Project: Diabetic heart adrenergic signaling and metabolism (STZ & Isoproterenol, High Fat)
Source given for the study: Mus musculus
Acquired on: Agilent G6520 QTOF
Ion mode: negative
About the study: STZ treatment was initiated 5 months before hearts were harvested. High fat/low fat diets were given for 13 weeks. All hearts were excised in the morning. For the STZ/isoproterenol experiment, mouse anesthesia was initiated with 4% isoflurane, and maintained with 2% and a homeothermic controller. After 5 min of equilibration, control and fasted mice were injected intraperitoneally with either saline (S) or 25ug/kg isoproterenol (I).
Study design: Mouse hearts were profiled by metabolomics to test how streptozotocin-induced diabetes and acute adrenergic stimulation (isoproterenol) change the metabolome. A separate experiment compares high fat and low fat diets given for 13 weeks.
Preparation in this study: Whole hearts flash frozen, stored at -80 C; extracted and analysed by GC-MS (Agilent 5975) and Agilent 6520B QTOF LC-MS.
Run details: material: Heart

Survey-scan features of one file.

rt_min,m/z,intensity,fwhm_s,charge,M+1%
5.29,285.100,1.5e3,97,-,-
5.36,313.181,1.7e3,14,-,-
5.49,171.139,1.9e3,15,-,-
5.56,176.898,1.5e3,172,-,-
5.69,315.255,1.3e3,12,-,-
5.81,247.048,2.1e3,10,-,-
5.92,157.124,1.2e4,15,1,10
6.04,289.060,1.4e3,57,-,-
6.24,247.046,1.9e3,38,-,-
6.27,285.100,1.5e3,74,-,-
6.30,271.101,1.4e3,70,-,-
6.39,325.033,1.3e3,14,-,-
6.40,635.210,1.3e3,136,-,-
6.42,442.137,1.3e3,55,-,-
6.50,247.043,2.4e3,16,-,-
6.57,143.108,6.2e3,14,1,14
6.67,110.979,1.4e3,10,-,-
6.78,247.046,1.9e3,9,-,-
6.82,176.898,1.4e3,73,-,-
6.97,289.060,1.3e3,35,-,-
7.21,129.093,2.2e3,12,-,-
7.25,285.100,1.5e3,18,-,-
7.26,247.048,1.5e3,8,-,-
7.28,844.604,1.3e3,78,-,-
7.41,291.089,1.3e3,21,-,-
7.51,285.100,1.6e3,115,-,-
7.55,247.045,2.0e3,41,-,-
7.56,207.070,7.7e3,450,1,20
7.68,176.896,1.3e3,12,-,-
7.78,115.077,3.9e3,10,-,-
7.78,271.101,1.5e3,148,-,-
7.80,247.047,1.7e3,21,-,-
7.81,175.044,1.5e4,474,-,-
7.83,208.935,1.5e3,147,-,-
7.88,233.002,1.6e3,72,-,-
7.91,176.046,2.3e3,406,-,-
7.99,289.060,1.3e3,43,-,-
8.03,242.176,2.3e4,10,1,16
8.06,176.897,1.3e3,24,-,-
8.14,325.025,1.3e3,11,-,-
